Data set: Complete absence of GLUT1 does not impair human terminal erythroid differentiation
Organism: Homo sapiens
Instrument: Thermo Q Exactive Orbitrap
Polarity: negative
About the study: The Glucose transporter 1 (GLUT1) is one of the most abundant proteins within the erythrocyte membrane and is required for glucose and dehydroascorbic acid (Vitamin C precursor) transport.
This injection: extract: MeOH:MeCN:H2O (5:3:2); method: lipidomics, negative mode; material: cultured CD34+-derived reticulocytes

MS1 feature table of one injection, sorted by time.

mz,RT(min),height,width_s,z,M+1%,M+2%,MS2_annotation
526.9879,0.28,3.8e5,5,-,-,-,
372.8644,0.28,3.6e5,6,-,-,-,
544.9593,0.28,3.5e5,5,-,-,-,
698.8975,0.28,3.5e5,4,-,-,-,
366.0143,0.28,3.5e5,5,-,-,-,
550.8657,0.28,3.3e5,5,-,-,-,
350.0402,0.28,3.2e5,7,-,-,-,
552.8630,0.28,3.2e5,5,-,-,-,
714.8723,0.28,3.2e5,5,-,-,-,
402.0371,0.28,2.9e5,5,-,-,-,
250.0310,0.28,2.7e5,5,-,-,-,
634.8683,0.28,2.7e5,5,-,-,-,
575.0052,0.28,2.5e5,5,-,-,-,
194.9459,0.28,2.3e5,8,-,-,-,
448.0181,0.28,2.3e5,7,-,-,-,
141.0158,0.30,3.8e7,8,1,4,1,
305.0232,0.30,1.1e7,5,1,9,-,
223.0196,0.30,7.8e6,6,1,6,-,
387.0263,0.30,7.6e6,5,1,12,-,
403.0001,0.30,5.3e6,5,1,11,6,
320.9971,0.30,5.2e6,6,1,9,8,
156.9898,0.30,4.8e6,8,1,5,8,
485.0034,0.30,3.1e6,5,-,-,-,
469.0293,0.30,2.7e6,5,-,-,-,
418.9742,0.30,2.7e6,6,1,10,16,
500.9775,0.30,2.1e6,5,1,11,16,
499.0749,0.30,2.0e6,6,1,17,-,
567.0065,0.30,1.9e6,5,1,14,-,
582.9805,0.30,1.7e6,5,1,18,17,
238.9936,0.30,1.6e6,6,-,-,-,
336.9712,0.30,1.4e6,6,-,-,-,
417.0717,0.30,1.3e6,5,1,15,-,
664.9839,0.30,1.2e6,5,-,-,-,
581.0781,0.30,1.2e6,5,-,-,-,
551.0326,0.30,1.2e6,5,-,-,-,
394.9296,0.30,1.2e6,6,-,-,-,
476.9328,0.30,1.1e6,6,-,-,-,
558.9360,0.30,1.1e6,5,-,-,-,
353.0490,0.30,9.9e5,6,-,-,-,
598.9545,0.30,9.7e5,5,-,-,-,
516.9511,0.30,9.7e5,4,-,-,-,
597.0522,0.30,8.7e5,5,-,-,-,
680.9576,0.30,8.6e5,4,-,-,-,
649.0099,0.30,8.5e5,4,-,-,-,
380.9348,0.30,8.4e5,6,-,-,-,
640.9393,0.30,8.3e5,5,-,-,-,
515.0488,0.30,8.0e5,5,-,-,-,
434.9479,0.30,7.8e5,5,-,-,-,
663.0812,0.30,7.6e5,5,-,-,-,
574.9100,0.30,7.3e5,5,-,-,-,
656.9131,0.30,7.0e5,5,-,-,-,
312.9267,0.30,6.5e5,6,-,-,-,
314.9058,0.30,6.1e5,6,-,-,-,
396.9086,0.30,6.0e5,6,-,-,-,
624.9653,0.30,5.7e5,5,-,-,-,
762.9596,0.30,5.7e5,6,-,-,-,
560.9333,0.30,5.4e5,5,-,-,-,
492.9068,0.30,5.4e5,5,-,-,-,
738.9167,0.30,4.8e5,4,-,-,-,
722.9420,0.30,4.6e5,4,-,-,-,
614.9281,0.30,4.0e5,4,-,-,-,
478.9116,0.30,3.9e5,5,-,-,-,
672.8873,0.30,3.7e5,4,-,-,-,
754.8903,0.30,3.5e5,4,-,-,-,
696.9317,0.30,3.5e5,4,-,-,-,
410.9036,0.30,3.4e5,6,-,-,-,
576.9079,0.30,3.1e5,6,-,-,-,
695.0292,0.30,3.0e5,4,-,-,-,
658.9120,0.30,2.9e5,5,-,-,-,
590.8839,0.30,2.7e5,4,-,-,-,
352.9449,0.30,2.6e5,5,-,-,-,
302.9081,0.30,2.6e5,10,-,-,-,
836.8933,0.30,2.6e5,4,-,-,-,
544.9404,0.30,2.4e5,4,-,-,-,
314.9241,0.30,2.3e5,6,-,-,-,
324.8899,0.30,2.3e5,8,-,-,-,
412.9008,0.30,2.3e5,5,-,-,-,
560.9140,0.30,2.2e5,5,-,-,-,
338.9688,0.30,2.2e5,5,-,-,-,
740.9155,0.30,2.2e5,4,-,-,-,
674.8849,0.30,2.1e5,4,-,-,-,
259.0736,0.32,4.1e5,9,-,-,-,
360.9894,0.32,3.1e5,4,-,-,-,
171.1017,0.32,3.0e5,7,-,-,-,
345.0157,0.32,2.7e5,5,-,-,-,
376.9633,0.32,2.6e5,4,-,-,-,
263.0126,0.32,2.3e5,5,-,-,-,
505.9885,0.37,4.1e5,14,-,-,-,
242.1759,0.40,3.7e5,3,1,13,-,
235.0755,0.41,4.2e5,19,1,11,-,
144.0443,0.42,4.6e5,4,-,-,-,
129.0908,0.42,2.3e5,5,-,-,-,
583.3602,0.45,2.5e5,6,1,32,-,
221.1178,0.46,3.9e6,4,1,14,1,
165.0399,0.46,4.6e5,5,-,-,-,
149.0084,0.46,2.6e5,5,-,-,-,
303.1214,0.46,2.1e5,3,1,15,-,
329.1429,0.55,4.8e5,4,1,18,5,
309.1709,0.62,6.7e5,4,1,18,3,
143.1065,0.69,1.7e7,5,1,0,-,
144.1099,0.69,1.5e6,5,1,3,-,
225.1104,0.69,1.2e6,4,1,11,-,
241.0845,0.69,2.7e5,4,1,9,8,
255.0792,0.73,2.5e5,5,1,12,30,
309.1709,0.79,9.0e5,6,1,18,2,
192.0659,0.87,2.2e5,9,1,11,-,
339.1812,0.96,4.1e5,5,1,19,-,
217.0864,0.97,1.2e6,5,1,14,-,
180.8586,0.97,3.1e5,33,-,-,-,
293.1758,0.99,2.1e7,4,1,19,2,
236.1050,0.99,7.0e6,4,1,13,1,
221.1541,0.99,4.5e6,4,1,15,1,
220.1462,0.99,8.6e5,4,-,-,-,
375.1787,0.99,8.0e5,4,1,18,3,
277.1807,1.00,3.6e5,4,1,19,-,
391.1528,1.00,2.3e5,4,1,25,-,
177.8591,1.00,2.1e5,33,-,-,-,
195.1383,1.08,2.5e5,4,1,13,-,
319.0944,1.08,3.3e5,7,1,11,5,
237.0910,1.09,7.1e6,9,1,8,4,
134.8934,1.09,8.5e5,24,-,-,-,
306.0765,1.09,4.1e5,9,1,11,5,
136.8904,1.09,3.0e5,24,-,-,-,
215.0323,1.09,2.2e5,7,1,9,32,
318.9798,1.13,2.5e5,3,1,7,-,
407.2802,1.15,5.7e5,3,1,25,4,
673.1868,1.17,1.2e6,3,1,39,9,
157.1223,1.18,5.7e6,4,1,10,-,
263.1652,1.21,2.9e5,3,1,17,-,
293.1760,1.29,3.3e5,4,1,18,-,C17H25O4-
249.1494,1.30,6.7e5,3,1,15,-,C15H21O3-
223.1335,1.31,2.6e6,3,1,14,1,C13H19O3-
195.1383,1.31,2.4e5,3,1,14,-,
259.1371,1.37,3.6e5,3,1,12,5,
247.1702,1.37,2.5e5,3,1,17,-,
275.1654,1.37,2.3e5,3,1,19,-,
223.0279,1.41,8.4e6,3,-,-,-,
239.0593,1.41,3.7e6,3,1,2,10,
224.0270,1.41,1.1e6,3,1,9,7,
225.0248,1.41,8.1e5,3,1,3,4,
240.0582,1.41,4.9e5,3,1,9,5,
368.9765,1.42,5.0e5,2,1,7,-,
317.1789,1.43,6.1e5,2,1,13,3,
201.0248,1.47,1.1e6,120,-,-,-,
265.1808,1.47,3.1e6,4,-,-,-,
247.1699,1.49,5.3e6,4,1,19,-,
275.1653,1.49,3.5e6,3,1,18,-,C17H23O3-
158.9743,1.49,1.2e6,5,1,17,-,
419.1924,1.49,7.1e5,5,1,34,-,
671.3088,1.49,3.8e5,3,-,-,-,
345.1679,1.49,2.6e5,4,-,-,-,
166.0863,1.49,2.4e5,8,-,-,-,
381.1654,1.49,2.2e5,5,-,-,-,
277.1805,1.50,1.2e9,4,1,19,2,
577.3507,1.50,7.3e6,4,1,38,7,
213.5727,1.50,4.9e6,4,-,-,-,
359.1837,1.50,4.7e6,4,1,19,-,
231.1748,1.50,4.6e6,4,1,18,-,
205.1589,1.50,4.1e6,4,1,18,-,
593.3247,1.50,2.2e6,4,1,39,-,
276.6981,1.50,2.0e6,4,1,16,-,
233.1905,1.50,2.0e6,4,1,25,-,
362.1583,1.50,1.9e6,4,-,-,-,
299.1622,1.50,1.8e6,4,1,22,-,
315.1363,1.50,1.4e6,4,1,28,-,
377.1058,1.50,1.2e6,4,-,-,-,
293.1761,1.50,9.7e5,4,1,29,-,C17H25O4-
211.5566,1.50,8.8e5,4,-,-,-,
454.1400,1.50,7.2e5,4,1,43,-,
291.1598,1.50,6.3e5,4,-,-,-,C17H23O4-
453.1422,1.50,5.9e5,4,-,-,-,
375.1577,1.50,5.6e5,4,-,-,-,
435.1692,1.50,5.6e5,4,-,-,-,
232.1830,1.50,5.3e5,4,-,-,-,
378.1320,1.50,5.0e5,4,-,-,-,
637.3579,1.50,4.0e5,4,-,-,-,
175.1119,1.50,3.8e5,4,-,-,-,
221.1175,1.50,3.7e5,4,-,-,-,
309.1713,1.50,3.0e5,4,-,-,-,
599.3315,1.50,2.7e5,4,-,-,-,
335.2221,1.50,2.4e5,7,-,-,-,
397.1391,1.50,2.3e5,4,-,-,-,
211.1334,1.52,2.7e5,4,-,-,-,
311.2229,1.52,2.2e5,7,-,-,-,
278.6675,1.52,2.1e5,5,-,-,-,
364.2491,1.54,3.2e5,2,-,-,-,
209.1540,1.58,2.8e6,3,1,14,-,
249.1494,1.59,3.6e5,2,1,13,-,
171.1380,1.59,3.2e6,3,1,11,-,
291.1966,1.60,3.1e5,3,1,21,-,
275.1654,1.63,3.2e5,3,1,16,-,
289.1808,1.66,3.8e5,3,1,20,-,
263.1651,1.67,4.3e5,3,1,18,-,
395.2433,1.70,9.8e7,3,1,25,4,
458.2392,1.70,7.4e6,3,1,24,4,
431.2201,1.70,2.9e6,3,1,23,32,
479.2758,1.70,8.5e5,3,1,26,-,
477.2473,1.70,7.5e5,3,1,31,-,
391.2855,1.70,7.1e5,3,1,23,-,
351.1196,1.70,7.0e5,6,1,21,2,
